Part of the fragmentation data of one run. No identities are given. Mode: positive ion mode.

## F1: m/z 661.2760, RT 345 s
133.0814 4
205.1285 4
282.2833 3
291.1025 11
309.1937 3
337.1071 37
338.1075 17
339.1031 6
345.1776 12
347.1603 100
348.1653 15
349.1646 5
350.2694 4
658.9037 4

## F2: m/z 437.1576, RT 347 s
113.0969 7
141.9317 7
168.0579 7
187.9998 7
225.1483 7
299.1169 6
312.1807 7
350.1843 7
366.9009 7
401.3069 9
435.1518 8
435.1791 8
435.2694 8
437.1580 100

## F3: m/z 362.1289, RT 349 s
105.0331 34
106.0371 3
163.0757 100
164.0793 15
179.0020 2
197.0116 5
215.0238 3
362.1292 17

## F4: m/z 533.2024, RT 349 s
105.0329 12
163.0751 14
164.0784 2
179.0037 2
197.0130 3
215.0222 3
362.1282 100
363.1302 8
503.1367 18
504.1437 6
531.3652 2

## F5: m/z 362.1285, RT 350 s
105.0329 21
163.0758 100
164.0789 10
362.1298 15

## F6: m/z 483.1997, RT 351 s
125.0618 3
163.0777 8
179.1239 3
193.0877 2
219.1207 2
233.0825 11
242.2864 3
263.1414 3
313.2392 2
313.2744 8
365.1428 4
480.2040 5
481.2235 5
483.1993 100

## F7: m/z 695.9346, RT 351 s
163.0732 15
177.1188 10
337.1059 100
338.1070 21
351.1141 12
353.0764 9
355.1492 13
355.2828 10
365.1449 11
379.1139 19
505.3491 14
521.3483 12
693.4544 25
695.9388 13

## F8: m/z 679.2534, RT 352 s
242.2842 4
337.1047 100
338.1082 22
365.1358 63
366.1395 16
676.4126 3

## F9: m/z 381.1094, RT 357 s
93.0687 12
105.0196 11
105.0447 11
135.1168 11
145.0704 10
147.1189 8
163.0736 10
165.0821 11
181.1205 10
188.1132 11
311.0561 11
334.0155 14
379.1491 14
381.1067 100

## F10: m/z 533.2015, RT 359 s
105.0330 15
149.0599 5
163.0757 27
179.0024 4
197.0121 5
215.0240 3
301.1093 5
362.1289 100
363.1320 14
381.1014 2
399.1121 10
503.1388 18
504.1432 6
521.1503 4

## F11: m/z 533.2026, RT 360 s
105.0335 8
149.0594 4
160.9918 3
163.0759 22
164.0798 3
179.0019 3
197.0123 4
301.1100 5
362.1292 100
363.1326 13
381.1039 3
399.1125 8
503.1382 13
504.1407 4

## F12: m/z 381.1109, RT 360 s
105.0325 11
123.0794 5
125.9735 6
140.1181 6
153.0940 5
163.0757 6
177.1277 5
191.1417 6
214.0110 6
257.1141 5
280.2633 7
306.2952 6
379.1516 16
381.1116 100

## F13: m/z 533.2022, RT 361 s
105.0334 8
163.0760 14
179.0028 3
197.0122 3
215.0242 3
301.1104 3
362.1293 100
363.1319 9
364.1267 2
399.1116 6
503.1386 12
504.1408 3
521.1466 3

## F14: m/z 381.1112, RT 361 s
83.0829 7
105.0346 15
106.0390 7
111.0728 5
113.1032 8
145.1029 9
145.8872 8
150.0633 13
187.1477 7
264.2719 7
277.1074 8
345.3076 6
379.2676 6
381.1104 100

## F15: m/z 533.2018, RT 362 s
105.0335 9
163.0759 16
164.0788 2
179.0016 3
197.0137 4
215.0237 4
301.1101 5
362.1289 100
363.1327 11
364.1283 2
399.1125 7
503.1383 14
504.1422 4
521.1481 6

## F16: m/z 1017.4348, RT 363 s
163.0737 7
365.1363 8
375.0410 6
553.2520 7
675.2886 100
676.2908 25
677.2930 15
693.2947 7
859.5172 4
1013.6094 20
1014.1042 19
1014.6113 17
1015.1198 5
1017.4271 8

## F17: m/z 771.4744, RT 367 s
89.0592 11
133.0856 17
177.1126 11
199.1248 3
221.1384 5
243.1527 4
247.2061 4
265.1659 4
291.2337 5
760.9749 3
768.4510 3
768.9843 55
769.4862 49
771.4639 100

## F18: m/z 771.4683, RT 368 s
89.0598 10
133.0857 13
177.1127 8
221.1411 3
247.2060 4
265.1653 3
291.2309 3
407.2052 3
760.4682 3
760.9734 3
768.4554 4
768.9850 51
769.4871 40
771.4633 100

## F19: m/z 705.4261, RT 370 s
89.0594 10
133.0853 9
177.1128 6
199.1266 3
221.1396 3
247.2057 5
291.2318 4
365.1364 7
694.4326 4
694.9372 4
702.4161 4
702.9447 41
703.4460 31
705.4241 100

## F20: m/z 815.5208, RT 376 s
89.0608 1
133.0860 1
177.1137 1
199.0951 1
287.1453 2
375.1972 1
463.2508 1
729.4029 2
811.5511 2
812.3746 1
812.5609 2
813.0085 1
813.5065 1
815.5155 100

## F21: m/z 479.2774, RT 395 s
136.9996 48
191.0114 25
193.0636 11
200.9947 13
219.0051 100
220.0095 9
237.0154 9
275.0695 13
293.0782 15
349.1412 41
405.2033 29
423.2138 25
465.3795 34
479.2770 71

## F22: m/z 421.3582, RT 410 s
85.1018 15
89.0583 79
99.1204 7
127.1490 8
133.0851 41
151.0978 6
152.9975 6
177.1103 19
180.9899 5
183.2096 15
195.1270 8
239.1498 100
240.1521 13
315.2935 8

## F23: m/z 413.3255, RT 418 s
81.0689 1
119.0865 1
147.0813 1
149.0581 3
150.0995 1
163.1465 1
166.1682 1
233.2238 1
287.2720 2
293.2126 1
312.2556 1
411.3005 4
411.3608 20
413.3226 100

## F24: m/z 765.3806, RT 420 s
133.0880 5
337.1042 30
338.1009 11
395.2087 3
447.3170 3
451.2679 100
452.2713 25
453.2741 4
761.4929 3
761.5883 3
762.4958 3
762.5881 4
763.4545 5
763.5040 4

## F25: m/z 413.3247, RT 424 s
109.1024 1
121.1017 1
123.1145 1
131.0873 1
149.0594 1
161.1350 1
163.1131 1
163.1473 1
165.1656 1
173.1311 1
229.1623 1
411.3101 3
411.3608 20
413.3242 100

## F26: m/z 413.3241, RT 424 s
83.0837 1
95.0836 1
149.0586 1
151.1136 1
188.1022 1
267.1212 1
275.2743 1
353.3260 1
395.3705 1
411.2588 1
411.3182 2
411.3614 13
411.4798 1
413.3247 100

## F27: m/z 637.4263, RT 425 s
278.2232 5
293.2183 5
311.2956 9
325.1963 53
326.2073 6
337.1034 60
338.1057 12
412.3582 5
633.4549 30
634.3799 7
634.4609 93
635.3932 10
635.4579 32
637.4290 100

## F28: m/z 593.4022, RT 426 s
147.1179 6
171.1182 5
177.1239 6
194.0776 6
393.3580 8
397.3470 6
411.3538 8
573.4065 6
589.4302 8
590.4324 100
591.3033 17
591.3849 17
591.4340 16
593.4036 85

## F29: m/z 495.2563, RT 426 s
89.0575 5
204.1841 4
285.2744 5
337.0974 4
383.1362 9
393.1442 4
439.1974 11
476.2878 5
477.3736 5
479.3993 16
480.3755 5
492.3409 4
493.3498 7
495.2593 100

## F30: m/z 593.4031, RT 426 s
157.0992 5
282.2854 6
337.1016 6
393.3466 15
411.3643 25
412.3536 10
413.3694 7
430.3828 6
589.4277 11
590.4318 100
591.3260 11
591.3962 10
591.4368 33
593.4027 70

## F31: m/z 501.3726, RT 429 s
315.1835 2
498.3716 2
499.2659 3
499.3756 78
501.3779 100

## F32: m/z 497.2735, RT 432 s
101.0608 2
315.1745 2
330.0883 1
385.1466 5
433.3072 2
441.2074 12
442.2236 3
461.3683 2
483.3672 2
494.5662 23
495.2582 23
495.3308 5
495.5708 10
497.2737 100

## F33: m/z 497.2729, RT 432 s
133.0855 1
283.1664 1
315.1880 1
365.1955 4
385.1467 4
393.1886 2
441.2131 11
442.2140 1
443.2224 1
494.5691 19
495.2579 12
495.3422 3
495.5673 9
497.2731 100

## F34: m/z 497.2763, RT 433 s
233.0736 5
309.1317 6
365.1895 15
366.2010 8
385.1495 8
393.1874 8
441.2134 11
483.3668 5
494.5660 59
495.1250 4
495.2579 64
495.3483 17
495.5740 33
497.2773 100

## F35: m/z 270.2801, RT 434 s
83.0882 7
109.1065 4
131.0846 4
142.0710 4
158.1598 4
228.0068 4
228.1964 6
228.2344 67
229.2321 15
229.2556 8
267.8112 3
270.2815 100

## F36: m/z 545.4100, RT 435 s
155.0767 3
179.0869 4
206.1396 4
251.0585 2
269.1377 2
288.2133 2
291.1841 2
337.1024 3
513.3159 2
525.4154 3
527.3869 3
528.3918 3
543.3537 5
545.4061 100

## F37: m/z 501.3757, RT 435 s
115.0782 1
133.0840 3
142.9502 2
203.1811 1
227.1270 1
315.1745 1
316.1819 2
481.3705 1
484.3677 1
498.2793 9
498.3652 5
499.2877 4
499.3750 39
501.3777 100

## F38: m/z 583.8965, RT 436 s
103.0718 8
186.1242 9
237.0166 7
242.2851 10
244.1665 30
273.1856 16
285.2899 7
331.2019 8
389.2520 13
544.3729 7
581.2908 14
581.3943 9
581.8895 9
583.8952 100

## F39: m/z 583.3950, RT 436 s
117.0944 11
133.0902 5
157.1003 8
215.1477 5
273.1930 7
302.2048 8
303.1013 4
326.8886 4
409.2700 4
429.2759 5
580.3928 5
581.3471 6
581.3992 8
583.3893 100

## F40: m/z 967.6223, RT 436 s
124.9966 6
185.0027 6
497.2779 13
497.3568 9
606.5018 7
685.1335 6
921.6069 14
922.5845 6
962.6691 9
963.6221 10
963.6807 6
964.6613 6
965.6365 7
967.6190 100

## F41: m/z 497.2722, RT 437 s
269.1371 2
295.2201 3
385.1472 6
386.1503 2
416.7690 3
441.2093 18
442.2034 2
479.3844 3
494.5692 46
495.2536 4
495.3068 5
495.3611 4
495.5737 14
497.2732 100

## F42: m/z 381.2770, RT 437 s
83.0857 5
85.1014 7
109.1037 9
145.1001 5
156.1573 7
159.0828 5
188.0824 6
268.2091 5
319.1483 6
320.2950 11
363.3273 5
379.1953 5
379.2465 6
381.2784 100

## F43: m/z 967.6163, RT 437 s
87.0433 11
488.3129 4
499.3695 6
513.3564 5
609.3787 4
651.2501 5
867.5223 4
921.6167 10
963.6618 15
964.6757 6
965.4188 4
965.5438 5
965.6603 7
967.6248 100

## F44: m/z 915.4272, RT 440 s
179.0674 4
259.0335 4
315.0971 11
471.1793 2
499.2453 2
527.2386 5
545.2542 4
601.2230 2
601.3115 100
602.3151 25
603.3178 5

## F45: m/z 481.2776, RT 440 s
120.0809 1
171.1247 1
181.1689 1
273.1006 2
275.0764 1
351.1995 1
352.3351 1
406.7092 1
425.2126 7
443.3563 2
444.3439 1
461.3614 3
479.2950 1
481.2786 100

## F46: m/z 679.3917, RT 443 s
101.0712 60
133.1073 5
184.0705 8
227.1332 6
258.0587 5
262.9925 8
337.1045 56
338.1070 10
365.1379 100
366.1381 24
506.4832 5
507.2852 5
579.3262 10
677.4168 9

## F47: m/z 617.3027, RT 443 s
153.0897 6
163.1497 8
269.1366 8
323.1467 8
431.1039 12
488.1883 7
561.2413 16
563.5568 7
599.4446 9
614.3687 9
614.4137 14
615.4011 12
615.4416 8
617.3058 100

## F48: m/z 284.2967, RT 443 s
88.0741 16
119.0858 9
123.0812 8
128.1121 10
174.0268 9
191.1813 8
211.0724 7
230.8780 6
233.0789 6
242.2482 12
243.2506 9
265.1808 6
284.2949 100

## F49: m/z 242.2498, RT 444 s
81.0685 16
97.1026 13
124.9911 12
142.9492 9
155.1774 8
160.0511 8
181.1245 16
187.1325 10
207.0830 12
208.9380 7
211.0597 8
242.2486 100

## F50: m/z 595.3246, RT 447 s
117.0160 16
117.0931 28
134.9817 11
152.9960 18
155.0726 14
180.9897 100
181.9923 11
237.0540 12
409.1209 15
465.1824 35
466.1988 16
579.3466 11
593.3977 12
595.3298 23

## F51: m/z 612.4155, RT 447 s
117.0888 11
180.9896 10
186.1206 6
215.1432 8
233.1797 5
259.0325 8
269.1282 5
273.1919 5
317.1744 5
545.3732 5
596.3433 6
609.4075 10
610.4332 11
612.4186 100

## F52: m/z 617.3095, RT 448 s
177.1148 4
259.0326 11
269.1378 15
315.1010 18
389.1634 4
390.1721 4
401.2846 4
487.1604 3
543.2289 4
613.4205 4
614.3718 4
614.4222 7
615.4213 5
617.3087 100

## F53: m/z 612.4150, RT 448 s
117.0904 7
175.1343 4
180.9957 7
186.1253 8
209.0589 7
244.1639 16
274.1899 4
389.2471 6
417.2457 5
595.3187 8
609.3355 22
609.4615 4
610.3242 8
612.4167 100

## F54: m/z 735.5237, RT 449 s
287.1304 5
337.1086 6
428.2738 5
545.3475 5
556.4519 7
687.4363 8
689.4432 5
690.4421 6
691.1522 11
731.5298 7
732.4593 9
733.4517 9
733.4895 9
735.5215 100

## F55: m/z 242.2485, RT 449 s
80.9482 2
84.0799 3
85.1014 2
97.0993 3
126.1272 1
132.9985 1
138.1284 2
161.1335 1
181.1648 2
201.9191 2
207.1006 2
214.9751 2
226.1894 2
242.2500 100

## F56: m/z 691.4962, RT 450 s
260.1843 3
273.2205 3
301.2119 2
327.1185 3
469.4028 2
545.3792 2
675.4439 2
677.4384 2
684.5191 2
688.4721 5
689.3613 7
689.4380 5
689.4695 6
691.5007 100

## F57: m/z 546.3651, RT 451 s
177.0563 58
179.0705 36
195.0664 22
207.0659 32
223.0611 66
241.0716 15
251.0557 97
269.0654 27
325.1291 55
337.1156 16
381.1922 100
382.1914 30
455.2655 49
477.2528 16

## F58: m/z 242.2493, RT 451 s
81.0711 5
84.0798 6
102.0620 4
121.1032 4
126.1309 5
127.1120 5
128.8275 3
132.9694 4
142.9496 2
159.0930 3
165.0754 4
184.1136 5
222.8778 3
242.2498 100

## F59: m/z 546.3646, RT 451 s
177.0559 55
179.0722 23
195.0644 21
207.0707 14
223.0596 56
251.0556 97
252.0566 15
269.0645 20
325.1320 43
381.1932 100
382.1953 17
455.2639 50
543.3882 45
544.3952 17

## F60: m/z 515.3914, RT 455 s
109.0662 2
198.1183 3
309.2878 2
313.2489 2
325.2047 3
327.2126 3
415.2883 2
439.2577 2
444.4404 2
455.3412 2
509.1794 2
513.2339 3
513.3531 14
515.3917 100

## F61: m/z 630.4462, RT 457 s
83.0849 39
117.0902 60
175.1311 81
186.1214 98
215.1448 35
233.1709 32
244.1643 40
273.1817 32
367.1174 33
619.3969 100
619.8832 40
620.4117 39
628.3961 40
628.4332 47

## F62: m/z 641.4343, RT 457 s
186.1222 7
267.1701 4
291.2182 5
325.1991 31
337.1060 34
338.1134 10
339.1127 5
447.3064 4
630.9543 4
638.3689 4
638.9490 4
639.4343 8
639.4594 9
641.4402 100

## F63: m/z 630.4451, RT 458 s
99.0841 29
117.0905 100
175.1345 46
186.1214 42
233.1732 33
244.1629 29
273.1963 28
309.2751 22
331.2301 20
384.2860 23
619.3892 64
619.8890 52
627.4243 28
628.3899 33

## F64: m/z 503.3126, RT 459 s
81.0680 6
245.1375 16
309.2798 39
313.2325 8
313.2774 16
373.1717 19
429.2374 37
430.2504 10
453.3420 7
483.3792 9
501.2915 16
501.3382 12
501.3663 14
503.3129 100

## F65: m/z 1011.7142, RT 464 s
481.3629 18
483.3836 100
484.3860 42
489.3374 11
495.2614 9
551.3204 77
552.3226 27
683.3743 9
724.5153 8
768.9379 7
995.6503 15
996.6826 8
1009.5840 13
1009.6854 10

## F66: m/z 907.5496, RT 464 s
164.9338 4
221.1329 4
358.1844 4
439.3316 4
483.3893 5
533.3781 5
535.3813 4
551.3154 6
577.4252 4
903.5583 4
903.6360 4
904.0763 4
905.5464 5
907.5529 100

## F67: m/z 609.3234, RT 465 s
85.1002 11
315.2821 10
367.1169 15
413.3835 10
481.2678 14
489.3423 18
553.2661 16
597.3877 18
597.8759 17
598.3646 14
599.4324 10
606.4330 11
607.3984 14
609.3229 100

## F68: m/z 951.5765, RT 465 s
117.0541 4
169.0262 5
303.2328 4
337.1017 5
357.2704 3
397.1094 3
401.2879 3
483.3891 6
489.3265 5
533.3798 4
551.3286 5
609.3223 7
949.6320 7
951.5790 100

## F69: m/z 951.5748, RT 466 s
130.0737 7
133.0870 7
301.1366 4
401.2862 5
483.3771 6
494.3213 4
518.3882 4
606.1498 5
634.4417 4
873.5386 4
947.5698 11
948.2457 5
949.5300 4
951.5801 100

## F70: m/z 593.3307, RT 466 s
101.0668 6
115.0767 4
137.0963 7
213.1656 4
236.1536 5
274.1324 5
310.3181 7
405.3282 6
482.2353 4
537.2747 9
590.4014 7
590.4307 7
591.4176 21
593.3296 100

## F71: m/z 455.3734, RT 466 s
85.1043 19
111.1150 12
114.0564 15
125.0970 11
151.1130 13
173.0965 11
187.1452 18
213.0856 12
239.1737 11
241.2508 14
258.1576 11
419.4050 12
453.3291 16
455.3688 100

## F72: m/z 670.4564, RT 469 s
81.0306 4
117.0902 14
175.1333 10
186.1266 7
215.1465 9
302.2087 4
313.2010 6
325.1989 6
365.1376 10
667.4257 7
667.5216 15
667.9725 16
668.5135 12
670.4592 100

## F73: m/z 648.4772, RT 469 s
87.0430 5
115.0778 5
117.0905 40
166.1276 10
175.1326 30
176.1346 8
204.1567 9
233.1772 16
337.1041 100
338.1050 7
641.9077 6
645.4457 7
646.4258 5
646.4865 4

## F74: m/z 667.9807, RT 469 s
87.0423 16
117.0918 63
175.1350 23
244.1607 23
273.1962 35
331.2290 31
447.2901 16
659.4689 22
663.4291 23
664.4601 24
665.3884 21
665.4387 100
666.4288 42
667.9773 60

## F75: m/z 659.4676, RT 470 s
81.0320 22
115.0779 21
117.0919 100
157.1046 19
175.1330 53
176.1380 21
186.1274 38
215.1430 29
233.1754 53
244.1699 23
273.1849 29
389.2627 26
563.3687 19
656.5186 22

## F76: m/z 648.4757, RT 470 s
99.0790 20
101.0918 9
108.0856 10
117.0909 61
158.1254 8
166.1285 16
175.1334 66
204.1534 18
233.1756 23
262.2000 9
291.2143 17
337.1070 100
338.1099 22
645.4838 22

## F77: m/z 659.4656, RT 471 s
99.0788 34
115.0780 24
117.0907 100
157.1051 25
175.1345 98
176.1388 21
186.1257 76
215.1450 56
233.1768 79
273.1848 29
389.2493 26
448.2956 25
506.3417 32
643.4529 25

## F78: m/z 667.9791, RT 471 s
117.0915 38
157.1232 23
175.1286 29
233.1764 17
244.1671 20
273.1844 42
357.2650 32
365.1406 26
505.3377 25
659.4698 25
665.4359 100
665.4991 24
666.4357 50
667.9810 53

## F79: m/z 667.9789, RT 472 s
101.0939 20
117.0917 66
215.1434 29
273.1852 25
302.2070 18
357.2626 29
365.1353 22
401.2870 18
659.4748 31
659.9760 18
664.9524 21
665.4376 100
666.4366 32
667.9811 28

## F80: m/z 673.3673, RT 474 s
87.0430 4
101.0693 8
337.1001 5
385.0967 5
407.2018 21
408.2133 8
617.3107 7
669.4427 6
669.9636 12
670.4586 77
670.9606 82
671.3799 4
671.4589 42
673.3649 100

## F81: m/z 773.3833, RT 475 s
124.0905 8
133.0849 13
307.2866 8
323.1516 12
335.9873 9
415.2290 12
529.6013 8
619.4448 11
717.3289 8
769.5008 15
769.5944 13
770.5364 18
770.6379 9
773.3798 100

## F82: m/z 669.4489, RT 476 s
215.1489 10
325.1993 12
358.2601 9
365.1390 19
407.2063 23
563.3765 10
617.3095 9
666.3923 9
666.4426 18
666.9739 15
667.3374 9
667.4527 20
667.4896 30
669.4488 100

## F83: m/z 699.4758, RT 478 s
99.0805 6
113.1310 7
138.0902 7
163.0647 5
265.1554 5
285.0954 9
292.9684 6
471.2950 8
525.5151 14
540.4591 17
696.4344 6
696.9990 15
697.5037 10
699.4745 100

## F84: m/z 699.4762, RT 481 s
115.0806 3
117.0915 8
215.1478 4
244.1695 9
273.1865 6
337.1079 3
447.2892 6
505.3304 3
529.3547 3
688.4832 3
696.7762 3
697.0067 14
697.5103 15
699.4762 100

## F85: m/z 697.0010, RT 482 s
81.0320 54
87.0394 36
117.0887 78
157.1064 37
175.1366 67
215.1416 62
233.1786 52
244.1664 80
291.2208 72
389.2459 40
688.5054 47
693.4602 37
694.5140 46
697.0047 100

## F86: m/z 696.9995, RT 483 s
117.0899 100
175.1318 29
186.1231 41
215.1462 24
233.1798 32
244.1694 46
273.1890 26
311.2963 30
313.1908 23
331.2310 29
563.3706 23
693.3593 24
695.4359 28
697.0014 93

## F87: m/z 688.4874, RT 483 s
81.0316 23
117.0904 92
157.1213 23
175.1332 60
186.1261 63
215.1476 59
233.1799 27
244.1669 100
273.1906 45
389.2539 22
447.2908 37
505.3331 24
563.3768 35
688.4887 42

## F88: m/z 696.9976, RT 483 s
99.0820 31
117.0893 55
157.1018 27
175.1336 33
215.1431 23
273.1878 63
311.2972 35
331.2244 23
389.2481 20
447.2901 23
448.3018 20
505.3267 22
694.5195 40
697.0071 100

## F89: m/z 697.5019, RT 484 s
117.0911 100
175.1318 44
215.1485 28
244.1680 23
273.1865 44
311.2984 33
331.2295 23
447.2885 37
505.3342 29
563.3787 53
621.4168 24
679.4517 32
688.4913 28
697.4995 67

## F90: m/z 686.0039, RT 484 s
117.0912 100
118.0953 20
157.1232 33
175.1327 61
185.1184 21
186.1238 58
215.1456 88
233.1759 26
244.1689 40
273.1927 23
389.2590 20
447.2927 24
505.3291 39
621.4232 25

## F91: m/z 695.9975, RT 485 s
87.0436 46
115.0757 67
117.0927 82
215.1448 100
244.1627 95
273.1891 56
302.2151 80
447.2941 94
505.3349 71
621.4156 61
689.0001 47
693.4446 50
693.4702 70
695.9938 74

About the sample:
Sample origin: Homo sapiens
Mass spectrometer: maXis
Material: feces
Study: Danone fermentation study
